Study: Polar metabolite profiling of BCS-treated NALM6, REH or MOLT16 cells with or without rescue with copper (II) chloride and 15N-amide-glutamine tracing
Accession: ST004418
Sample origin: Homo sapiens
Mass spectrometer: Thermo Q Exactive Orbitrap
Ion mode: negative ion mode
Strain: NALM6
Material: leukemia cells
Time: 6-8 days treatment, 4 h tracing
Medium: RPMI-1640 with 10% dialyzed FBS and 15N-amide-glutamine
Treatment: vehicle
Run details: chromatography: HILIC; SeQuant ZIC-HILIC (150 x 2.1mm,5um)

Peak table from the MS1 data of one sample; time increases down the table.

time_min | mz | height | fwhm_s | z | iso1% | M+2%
10.20 | 302.534 | 8.5e5 | 6 | - | - | -
10.20 | 405.030 | 5.1e5 | 7 | - | - | -
10.20 | 520.992 | 4.4e5 | 12 | - | - | -
10.20 | 341.073 | 4.0e5 | 3 | - | - | -
10.20 | 361.039 | 3.8e5 | 7 | - | - | -
10.20 | 343.029 | 3.6e5 | 7 | - | - | -
10.20 | 347.044 | 3.2e5 | 7 | 1 | 24 | -
10.20 | 601.072 | 3.0e5 | 7 | 1 | 28 | -
10.20 | 566.114 | 2.2e5 | 7 | 1 | 29 | -
10.20 | 481.040 | 2.2e5 | 6 | - | - | -
10.20 | 251.018 | 2.2e5 | 7 | - | - | -
10.20 | 249.063 | 2.0e5 | 4 | - | - | -
10.20 | 487.022 | 2.0e5 | 7 | - | - | -
10.20 | 653.052 | 1.9e5 | 7 | - | - | -
10.20 | 369.057 | 1.8e5 | 4 | - | - | -
10.20 | 324.026 | 1.7e5 | 4 | - | - | -
10.20 | 381.543 | 1.7e5 | 4 | - | - | -
10.20 | 614.139 | 1.5e5 | 7 | - | - | -
10.20 | 489.077 | 1.5e5 | 7 | - | - | -
10.20 | 376.042 | 1.5e5 | 7 | - | - | -
10.20 | 391.089 | 1.4e5 | 4 | - | - | -
10.20 | 306.056 | 1.4e5 | 4 | - | - | -
10.20 | 335.063 | 1.3e5 | 7 | - | - | -
10.20 | 618.034 | 1.3e5 | 14 | 1 | 54 | -
10.22 | 385.053 | 2.2e5 | 14 | 1 | 34 | 24
10.22 | 602.135 | 2.0e5 | 7 | - | - | -
10.22 | 453.970 | 1.4e5 | 4 | - | - | -
10.25 | 257.982 | 1.6e6 | 6 | - | - | -
10.25 | 441.051 | 1.2e6 | 7 | - | - | -
10.25 | 425.004 | 1.1e6 | 6 | 1 | 20 | -
10.25 | 361.019 | 1.1e6 | 4 | 1 | 19 | -
10.25 | 379.029 | 8.8e5 | 3 | 1 | 10 | -
10.25 | 617.031 | 6.7e5 | 8 | - | - | -
10.25 | 599.021 | 4.8e5 | 10 | 1 | 18 | -
10.25 | 279.940 | 4.8e5 | 4 | - | - | -
10.25 | 365.054 | 4.6e5 | 7 | - | - | -
10.25 | 584.125 | 4.3e5 | 4 | - | - | -
10.25 | 635.042 | 4.3e5 | 11 | - | - | -
10.25 | 281.029 | 3.8e5 | 7 | - | - | -
10.25 | 393.038 | 3.7e5 | 9 | 1 | 4 | -
10.25 | 502.982 | 3.1e5 | 12 | - | - | -
10.25 | 253.051 | 2.8e5 | 4 | - | - | -
10.25 | 615.136 | 2.8e5 | 6 | - | - | -
10.25 | 461.025 | 2.6e5 | 13 | - | - | -
10.25 | 539.003 | 2.2e5 | 7 | - | - | -
10.25 | 505.032 | 2.2e5 | 6 | - | - | -
10.25 | 453.089 | 2.1e5 | 4 | - | - | -
10.25 | 258.039 | 2.1e5 | 6 | - | - | -
10.25 | 299.039 | 2.0e5 | 7 | - | - | -
10.25 | 321.047 | 2.0e5 | 7 | - | - | -
10.25 | 583.061 | 1.9e5 | 6 | - | - | -
10.25 | 362.042 | 1.6e5 | 7 | - | - | -
10.25 | 380.053 | 1.5e5 | 4 | - | - | -
10.25 | 256.237 | 1.4e5 | 6 | - | - | -
10.25 | 430.062 | 1.3e5 | 7 | - | - | -
10.25 | 482.039 | 1.3e5 | 4 | - | - | -
10.28 | 89.025 | 2.0e6 | 7 | - | - | -
10.28 | 131.000 | 7.0e5 | 6 | - | - | -
10.28 | 138.988 | 2.9e5 | 6 | - | - | -
10.30 | 75.009 | 1.7e6 | 6 | - | - | -
10.30 | 190.037 | 4.8e5 | 9 | - | - | -
10.30 | 116.037 | 2.3e5 | 6 | - | - | -
10.30 | 350.976 | 2.1e5 | 4 | - | - | -
10.35 | 135.032 | 1.7e6 | 13 | - | - | -
10.35 | 426.956 | 4.9e5 | 12 | 1 | 19 | -
10.35 | 219.177 | 2.6e5 | 4 | - | - | -
10.35 | 377.035 | 2.1e5 | 3 | - | - | -
10.35 | 439.014 | 1.4e5 | 5 | - | - | -
10.35 | 294.083 | 1.3e5 | 4 | - | - | -
10.35 | 185.113 | 1.3e5 | 9 | - | - | -
10.37 | 306.986 | 4.5e5 | 3 | - | - | -
10.37 | 395.969 | 4.3e5 | 3 | - | - | -
10.37 | 368.056 | 3.7e5 | 3 | - | - | -
10.37 | 406.032 | 1.5e5 | 4 | - | - | -
10.38 | 257.982 | 9.7e5 | 3 | - | - | -
10.38 | 152.982 | 4.3e5 | 16 | - | - | -
10.38 | 193.036 | 2.5e5 | 19 | - | - | -
10.38 | 442.054 | 1.4e5 | 9 | - | - | -
10.40 | 89.025 | 1.7e6 | 6 | - | - | -
10.40 | 100.017 | 4.8e5 | 4 | - | - | -
10.40 | 129.026 | 4.7e5 | 6 | - | - | -
10.40 | 129.025 | 4.5e5 | 4 | - | - | -
10.40 | 191.012 | 3.8e5 | 4 | - | - | -
10.40 | 129.016 | 3.8e5 | 4 | - | - | -
10.40 | 147.079 | 3.0e5 | 4 | - | - | -
10.40 | 191.092 | 2.3e5 | 10 | - | - | -
10.40 | 115.042 | 2.0e5 | 7 | - | - | -
10.40 | 218.032 | 1.3e5 | 7 | - | - | -
10.42 | 174.018 | 8.0e5 | 9 | - | - | -
10.42 | 392.037 | 4.5e5 | 4 | - | - | -
10.42 | 144.008 | 3.6e5 | 6 | - | - | -
10.42 | 381.049 | 3.0e5 | 3 | - | - | -
10.42 | 503.056 | 2.4e5 | 4 | - | - | -
10.42 | 343.029 | 2.0e5 | 4 | - | - | -
10.42 | 382.064 | 1.6e5 | 3 | - | - | -
10.45 | 127.005 | 2.3e6 | 18 | - | - | -
10.45 | 226.019 | 1.3e5 | 3 | - | - | -
10.49 | 440.999 | 2.2e5 | 9 | 1 | 14 | -
10.50 | 138.021 | 1.1e6 | 7 | - | - | -
10.50 | 424.043 | 1.0e6 | 9 | - | - | -
10.50 | 406.032 | 8.9e5 | 9 | - | - | -
10.50 | 228.997 | 5.9e5 | 6 | - | - | -
10.50 | 421.025 | 3.6e5 | 4 | - | - | -
10.50 | 341.073 | 3.0e5 | 4 | - | - | -
10.50 | 227.962 | 2.7e5 | 9 | - | - | -
10.50 | 381.049 | 2.4e5 | 6 | - | - | -
10.50 | 305.052 | 2.4e5 | 3 | - | - | -
10.50 | 426.024 | 2.1e5 | 3 | - | - | -
10.50 | 366.069 | 1.5e5 | 6 | - | - | -
10.50 | 439.036 | 1.4e5 | 6 | - | - | -
10.50 | 141.021 | 1.4e5 | 28 | - | - | -
10.52 | 255.234 | 3.8e5 | 4 | - | - | -
10.52 | 146.024 | 3.7e5 | 4 | - | - | -
10.52 | 143.109 | 3.1e5 | 19 | - | - | -
10.52 | 220.148 | 1.7e5 | 4 | - | - | -
10.52 | 166.016 | 1.7e5 | 18 | - | - | -
10.52 | 128.009 | 1.5e5 | 15 | - | - | -
10.52 | 233.156 | 1.3e5 | 6 | - | - | -
10.55 | 367.052 | 2.3e6 | 5 | 1 | 15 | -
10.55 | 89.025 | 1.3e6 | 7 | - | - | -
10.55 | 399.042 | 1.2e6 | 3 | 1 | 13 | -
10.55 | 71.014 | 1.1e6 | 4 | - | - | -
10.55 | 257.982 | 9.2e5 | 5 | 1 | 13 | -
10.55 | 110.026 | 8.5e5 | 15 | - | - | -
10.55 | 417.053 | 6.8e5 | 15 | 1 | 12 | -
10.55 | 152.990 | 6.5e5 | 13 | - | - | -
10.55 | 382.063 | 5.1e5 | 3 | - | - | -
10.55 | 190.037 | 4.8e5 | 6 | - | - | -
10.55 | 184.026 | 4.8e5 | 15 | - | - | -
10.55 | 116.037 | 4.2e5 | 13 | - | - | -
10.55 | 129.026 | 2.9e5 | 4 | - | - | -
10.55 | 338.074 | 2.9e5 | 3 | - | - | -
10.55 | 363.069 | 2.9e5 | 3 | - | - | -
10.55 | 320.063 | 2.8e5 | 5 | - | - | -
10.55 | 119.000 | 2.8e5 | 9 | - | - | -
10.55 | 294.084 | 2.3e5 | 6 | - | - | -
10.55 | 109.042 | 2.0e5 | 6 | - | - | -
10.55 | 364.053 | 1.9e5 | 3 | - | - | -
10.55 | 244.060 | 1.7e5 | 3 | - | - | -
10.55 | 319.079 | 1.6e5 | 3 | 1 | 25 | -
10.55 | 337.042 | 1.4e5 | 3 | - | - | -
10.60 | 415.037 | 2.5e6 | 9 | 1 | 15 | 3
10.60 | 437.019 | 1.3e6 | 3 | 1 | 12 | -
10.60 | 228.997 | 7.6e5 | 6 | - | - | -
10.60 | 421.025 | 4.8e5 | 3 | - | - | -
10.60 | 459.000 | 3.0e5 | 6 | 1 | 19 | -
10.60 | 341.073 | 2.6e5 | 6 | - | - | -
10.60 | 227.962 | 2.4e5 | 6 | - | - | -
10.60 | 261.110 | 2.2e5 | 6 | - | - | -
10.60 | 441.051 | 2.1e5 | 6 | - | - | -
10.60 | 606.076 | 1.7e5 | 3 | - | - | -
10.60 | 310.989 | 1.6e5 | 7 | - | - | -
10.60 | 229.013 | 1.4e5 | 3 | - | - | -
10.60 | 405.030 | 1.3e5 | 8 | - | - | -
10.60 | 422.990 | 1.3e5 | 4 | - | - | -
10.62 | 128.037 | 2.0e6 | 15 | - | - | -
10.62 | 385.063 | 1.5e6 | 5 | 1 | 14 | -
10.62 | 130.024 | 1.3e6 | 6 | - | - | -
10.62 | 133.016 | 4.8e5 | 6 | - | - | -
10.62 | 154.982 | 3.2e5 | 6 | - | - | -
10.62 | 213.983 | 2.6e5 | 6 | - | - | -
10.62 | 172.959 | 2.5e5 | 6 | - | - | -
10.62 | 140.037 | 2.3e5 | 16 | - | - | -
10.62 | 182.060 | 2.2e5 | 8 | - | - | -
10.62 | 138.988 | 2.0e5 | 6 | - | - | -
10.62 | 168.014 | 1.7e5 | 8 | - | - | -
10.62 | 154.949 | 1.6e5 | 5 | - | - | -
10.62 | 181.993 | 1.5e5 | 6 | - | - | -
10.62 | 136.035 | 1.4e5 | 9 | - | - | -
10.64 | 257.982 | 1.2e6 | 5 | 1 | 14 | 20
10.65 | 393.013 | 2.6e6 | 3 | - | - | -
10.65 | 367.053 | 2.0e6 | 5 | 1 | 14 | -
10.65 | 408.047 | 1.8e6 | 3 | - | - | -
10.65 | 395.028 | 1.7e6 | 3 | - | - | -
10.65 | 306.986 | 1.6e6 | 3 | 1 | 12 | 11
10.65 | 377.018 | 1.5e6 | 3 | - | - | -
10.65 | 124.000 | 1.4e6 | 8 | - | - | -
10.65 | 390.037 | 1.4e6 | 3 | - | - | -
10.65 | 578.960 | 1.2e6 | 3 | 1 | 14 | 14
10.65 | 426.058 | 1.1e6 | 6 | - | - | -
10.65 | 379.033 | 1.0e6 | 4 | 1 | 11 | -
10.65 | 277.944 | 1.0e6 | 3 | 1 | 9 | -
10.65 | 183.972 | 8.0e5 | 5 | - | - | -
10.65 | 453.994 | 7.9e5 | 3 | 1 | 17 | -
10.65 | 199.984 | 7.8e5 | 8 | 1 | 16 | -
10.65 | 392.017 | 6.4e5 | 3 | - | - | -
10.65 | 363.038 | 6.2e5 | 3 | 1 | 13 | 73
10.65 | 440.999 | 6.1e5 | 4 | 1 | 22 | 3
10.65 | 381.049 | 6.1e5 | 5 | 1 | 12 | -
10.65 | 375.038 | 5.7e5 | 5 | 1 | 20 | -
10.65 | 155.994 | 5.7e5 | 8 | - | - | -
10.65 | 323.063 | 4.8e5 | 5 | - | - | -
10.65 | 277.057 | 4.7e5 | 6 | 1 | 13 | -
10.65 | 333.060 | 4.6e5 | 3 | - | - | -
10.65 | 393.049 | 4.5e5 | 5 | - | - | -
10.65 | 305.052 | 4.2e5 | 5 | 1 | 18 | -
10.65 | 233.012 | 4.2e5 | 4 | - | - | -
10.65 | 335.044 | 4.0e5 | 4 | 1 | 14 | -
10.65 | 458.903 | 3.5e5 | 4 | - | - | -
10.65 | 381.982 | 3.3e5 | 3 | - | - | -
10.65 | 602.988 | 3.2e5 | 6 | 1 | 23 | -
10.65 | 320.063 | 3.1e5 | 5 | - | - | -
10.65 | 294.084 | 3.0e5 | 5 | 1 | 6 | -
10.65 | 382.064 | 2.9e5 | 3 | 1 | 42 | -
10.65 | 438.983 | 2.8e5 | 4 | - | - | -
10.65 | 503.056 | 2.8e5 | 5 | - | - | -
10.65 | 456.994 | 2.7e5 | 4 | - | - | -
10.65 | 378.037 | 2.7e5 | 4 | - | - | -
10.65 | 364.992 | 2.7e5 | 3 | - | - | -
10.65 | 238.979 | 2.6e5 | 4 | - | - | -
10.65 | 607.073 | 2.4e5 | 3 | - | - | -
10.65 | 428.017 | 2.2e5 | 6 | - | - | -
10.65 | 382.966 | 2.1e5 | 4 | - | - | -
10.65 | 286.920 | 2.0e5 | 4 | - | - | -
10.65 | 217.036 | 2.0e5 | 8 | - | - | -
10.65 | 321.047 | 1.9e5 | 5 | - | - | -
10.65 | 351.094 | 1.9e5 | 3 | - | - | -
10.65 | 435.079 | 1.8e5 | 5 | - | - | -
10.65 | 362.042 | 1.8e5 | 4 | - | - | -
10.65 | 363.069 | 1.7e5 | 3 | 1 | 36 | -
10.65 | 276.073 | 1.7e5 | 3 | - | - | -
10.65 | 460.902 | 1.7e5 | 5 | - | - | -
10.65 | 295.885 | 1.7e5 | 4 | - | - | -
10.65 | 266.999 | 1.6e5 | 4 | - | - | -
10.65 | 455.086 | 1.6e5 | 7 | - | - | -
10.65 | 275.014 | 1.6e5 | 4 | - | - | -
10.65 | 297.883 | 1.6e5 | 5 | - | - | -
10.65 | 608.071 | 1.6e5 | 3 | - | - | -
10.65 | 382.551 | 1.6e5 | 4 | - | - | -
10.65 | 404.029 | 1.5e5 | 4 | - | - | -
10.65 | 223.026 | 1.5e5 | 3 | - | - | -
10.65 | 338.074 | 1.5e5 | 3 | - | - | -
10.65 | 294.994 | 1.5e5 | 6 | - | - | -
10.65 | 366.068 | 1.5e5 | 6 | - | - | -
10.65 | 275.041 | 1.5e5 | 5 | - | - | -
10.65 | 242.032 | 1.4e5 | 4 | - | - | -
10.65 | 169.016 | 1.4e5 | 6 | - | - | -
10.65 | 242.177 | 1.4e5 | 6 | - | - | -
10.65 | 473.082 | 1.4e5 | 5 | - | - | -
10.65 | 380.052 | 1.4e5 | 6 | - | - | -
10.65 | 521.060 | 1.4e5 | 4 | - | - | -
10.65 | 232.016 | 1.4e5 | 5 | - | - | -
10.65 | 303.036 | 1.4e5 | 4 | - | - | -
10.65 | 138.003 | 1.4e5 | 8 | - | - | -
10.65 | 229.987 | 1.4e5 | 3 | - | - | -
10.65 | 125.026 | 1.4e5 | 14 | - | - | -
10.65 | 374.042 | 1.4e5 | 6 | - | - | -
10.65 | 365.009 | 1.3e5 | 4 | - | - | -
10.65 | 276.988 | 1.3e5 | 3 | - | - | -
10.72 | 175.034 | 1.8e5 | 6 | - | - | -
10.75 | 383.047 | 1.5e6 | 6 | 1 | 10 | 3
10.75 | 401.058 | 1.2e6 | 4 | 1 | 13 | -
10.75 | 117.021 | 1.1e6 | 6 | - | - | -
10.75 | 127.005 | 1.1e6 | 6 | - | - | -
10.75 | 88.988 | 9.9e5 | 6 | - | - | -
10.75 | 103.004 | 8.4e5 | 6 | - | - | -
10.75 | 164.029 | 7.4e5 | 6 | - | - | -
10.75 | 201.005 | 7.0e5 | 6 | - | - | -
10.75 | 419.069 | 6.7e5 | 4 | - | - | -
10.75 | 369.032 | 6.6e5 | 3 | 1 | 11 | -
10.75 | 106.997 | 6.3e5 | 6 | - | - | -
10.75 | 161.011 | 4.9e5 | 6 | - | - | -
10.75 | 399.042 | 4.6e5 | 3 | - | - | -
10.75 | 155.994 | 3.5e5 | 6 | - | - | -
10.75 | 417.053 | 3.5e5 | 3 | - | - | -
10.75 | 72.993 | 3.4e5 | 6 | - | - | -
10.75 | 309.047 | 3.3e5 | 6 | - | - | -
10.75 | 131.000 | 3.2e5 | 6 | - | - | -
10.75 | 116.985 | 3.1e5 | 6 | - | - | -
10.75 | 387.043 | 2.8e5 | 6 | - | - | -
10.75 | 205.000 | 2.8e5 | 6 | - | - | -
10.75 | 128.001 | 2.5e5 | 6 | - | - | -
10.75 | 385.027 | 2.4e5 | 3 | - | - | -
10.75 | 218.031 | 2.3e5 | 6 | - | - | -
10.75 | 288.997 | 2.3e5 | 5 | - | - | -
10.75 | 119.000 | 2.1e5 | 6 | - | - | -
10.75 | 88.012 | 2.0e5 | 6 | - | - | -
10.75 | 304.992 | 1.5e5 | 3 | - | - | -
10.75 | 100.986 | 1.5e5 | 6 | - | - | -
10.75 | 130.016 | 1.5e5 | 6 | - | - | -
10.75 | 206.031 | 1.5e5 | 6 | - | - | -
10.75 | 84.009 | 1.4e5 | 6 | - | - | -
10.75 | 337.042 | 1.3e5 | 6 | - | - | -
10.77 | 351.038 | 2.5e6 | 3 | 1 | 11 | 2
10.77 | 275.022 | 2.1e6 | 8 | 1 | 9 | 1
10.77 | 333.028 | 2.1e6 | 3 | 1 | 12 | 2
10.77 | 363.002 | 2.0e6 | 5 | 1 | 12 | -
10.77 | 302.052 | 1.5e6 | 5 | 1 | 16 | -
10.77 | 394.032 | 1.0e6 | 3 | - | - | -
10.77 | 392.017 | 9.6e5 | 3 | - | - | -
10.77 | 376.021 | 8.6e5 | 3 | - | - | -
10.77 | 348.026 | 8.2e5 | 3 | - | - | -
10.77 | 318.016 | 8.1e5 | 5 | - | - | -
10.77 | 361.023 | 6.7e5 | 8 | 1 | 12 | 3
10.77 | 350.042 | 6.3e5 | 3 | - | - | -
10.77 | 578.961 | 6.3e5 | 3 | 1 | 20 | -
10.77 | 408.047 | 6.0e5 | 4 | - | - | -
10.77 | 332.031 | 5.6e5 | 3 | - | - | -
10.77 | 362.006 | 5.3e5 | 6 | - | - | -
10.77 | 274.026 | 4.8e5 | 6 | 1 | 15 | 37
10.77 | 317.033 | 3.4e5 | 11 | 1 | 14 | 9
10.77 | 305.033 | 2.5e5 | 3 | 1 | 16 | 109
10.77 | 305.052 | 2.0e5 | 5 | - | - | -
10.77 | 360.027 | 1.6e5 | 8 | - | - | -
10.77 | 321.027 | 1.4e5 | 3 | - | - | -
10.77 | 453.090 | 1.4e5 | 3 | 1 | 26 | -
10.77 | 259.023 | 1.3e5 | 8 | - | - | -
10.78 | 71.014 | 9.1e5 | 6 | - | - | -
10.78 | 161.047 | 2.8e5 | 8 | - | - | -
10.78 | 247.027 | 1.8e5 | 3 | - | - | -
10.82 | 382.064 | 1.6e5 | 5 | - | - | -
10.88 | 209.031 | 1.8e6 | 14 | 1 | 8 | -
10.88 | 177.005 | 1.6e6 | 8 | - | - | -
10.88 | 161.047 | 4.5e5 | 8 | - | - | -
10.88 | 192.053 | 4.3e5 | 8 | - | - | -
10.88 | 71.014 | 4.0e5 | 6 | - | - | -
10.88 | 88.988 | 3.5e5 | 6 | - | - | -
10.88 | 133.021 | 2.6e5 | 8 | - | - | -
10.88 | 133.010 | 2.0e5 | 6 | - | - | -
10.88 | 201.005 | 1.8e5 | 8 | - | - | -
10.88 | 198.987 | 1.7e5 | 8 | - | - | -
10.88 | 345.058 | 1.5e5 | 7 | - | - | -
10.93 | 138.987 | 1.2e6 | 5 | - | - | -
10.93 | 138.021 | 1.2e6 | 21 | - | - | -
10.93 | 364.991 | 1.2e6 | 3 | - | - | -
10.93 | 124.000 | 9.4e5 | 11 | - | - | -
10.93 | 365.037 | 7.5e5 | 8 | 1 | 15 | 3
10.93 | 229.987 | 6.1e5 | 4 | - | - | -
10.93 | 276.988 | 6.1e5 | 5 | - | - | -
10.93 | 182.011 | 5.9e5 | 20 | 1 | 13 | -
10.93 | 135.058 | 5.8e5 | 6 | - | - | -
10.93 | 155.001 | 5.6e5 | 20 | - | - | -
10.93 | 382.063 | 5.0e5 | 3 | 1 | 19 | -
10.93 | 503.056 | 4.4e5 | 3 | - | - | -
10.93 | 320.063 | 4.2e5 | 3 | - | - | -
10.93 | 363.069 | 4.1e5 | 3 | - | - | -
10.93 | 381.049 | 4.1e5 | 3 | - | - | -
10.93 | 155.994 | 4.1e5 | 18 | - | - | -
10.93 | 294.083 | 3.9e5 | 3 | - | - | -
10.93 | 363.038 | 3.9e5 | 3 | - | - | -
10.93 | 375.038 | 3.7e5 | 3 | - | - | -
10.93 | 260.993 | 3.5e5 | 2 | - | - | -
10.93 | 168.992 | 3.3e5 | 8 | - | - | -
10.93 | 319.079 | 3.2e5 | 5 | - | - | -
10.93 | 174.018 | 3.1e5 | 9 | - | - | -
10.93 | 321.047 | 3.1e5 | 6 | 1 | 16 | -
10.93 | 276.073 | 3.1e5 | 3 | - | - | -
10.93 | 426.937 | 3.0e5 | 3 | - | - | -
10.93 | 465.089 | 2.6e5 | 7 | 1 | 13 | -
10.93 | 291.084 | 2.6e5 | 3 | - | - | -
10.93 | 143.000 | 2.6e5 | 20 | - | - | -
10.93 | 181.993 | 2.5e5 | 5 | - | - | -
10.93 | 338.073 | 2.3e5 | 3 | - | - | -
10.93 | 304.061 | 2.2e5 | 4 | - | - | -
10.93 | 182.060 | 2.2e5 | 8 | - | - | -
10.93 | 393.048 | 2.2e5 | 4 | - | - | -
10.93 | 277.057 | 2.1e5 | 5 | - | - | -
10.93 | 364.052 | 2.0e5 | 3 | - | - | -
10.93 | 274.001 | 2.0e5 | 3 | - | - | -
10.93 | 273.073 | 1.9e5 | 4 | - | - | -
10.93 | 392.036 | 1.9e5 | 6 | 1 | 5 | -
10.93 | 292.068 | 1.8e5 | 3 | - | - | -
10.93 | 275.014 | 1.8e5 | 4 | - | - | -
10.93 | 230.068 | 1.7e5 | 6 | - | - | -
10.93 | 351.057 | 1.6e5 | 4 | - | - | -
10.93 | 168.014 | 1.6e5 | 21 | - | - | -
10.93 | 362.085 | 1.6e5 | 4 | - | - | -
10.93 | 277.038 | 1.6e5 | 4 | - | - | -
10.93 | 365.053 | 1.5e5 | 3 | - | - | -
10.93 | 435.079 | 1.5e5 | 5 | - | - | -
10.93 | 123.058 | 1.4e5 | 9 | - | - | -
10.93 | 359.007 | 1.4e5 | 8 | - | - | -
10.93 | 277.944 | 1.4e5 | 4 | - | - | -
10.93 | 151.053 | 1.4e5 | 8 | - | - | -
10.93 | 410.960 | 1.3e5 | 4 | - | - | -
10.95 | 389.018 | 2.6e5 | 6 | - | - | -
10.95 | 602.988 | 1.9e5 | 5 | - | - | -
10.95 | 78.959 | 4.7e5 | 9 | - | - | -
10.95 | 156.014 | 2.6e5 | 20 | - | - | -
10.95 | 143.109 | 2.6e5 | 20 | - | - | -
10.95 | 174.014 | 2.5e5 | 14 | - | - | -
10.95 | 126.021 | 1.8e5 | 20 | - | - | -
10.95 | 165.068 | 1.5e5 | 15 | - | - | -
10.95 | 219.176 | 1.5e5 | 12 | - | - | -
10.98 | 99.009 | 2.0e6 | 11 | - | - | -
11.00 | 170.995 | 1.3e6 | 11 | - | - | -
11.00 | 146.011 | 2.2e5 | 6 | - | - | -
11.03 | 117.021 | 1.2e6 | 12 | - | - | -
11.03 | 80.965 | 1.2e6 | 9 | - | - | -
11.03 | 127.005 | 1.2e6 | 10 | - | - | -
11.03 | 135.026 | 1.1e6 | 9 | - | - | -
11.03 | 135.036 | 9.8e5 | 6 | - | - | -
11.03 | 134.989 | 9.1e5 | 9 | - | - | -
11.03 | 110.026 | 6.7e5 | 15 | - | - | -
11.03 | 76.970 | 6.0e5 | 9 | - | - | -
11.03 | 83.014 | 5.9e5 | 11 | - | - | -
11.03 | 74.025 | 5.7e5 | 11 | - | - | -
11.03 | 135.024 | 4.3e5 | 9 | - | - | -
11.03 | 121.031 | 4.1e5 | 16 | - | - | -
11.03 | 154.016 | 3.5e5 | 16 | - | - | -
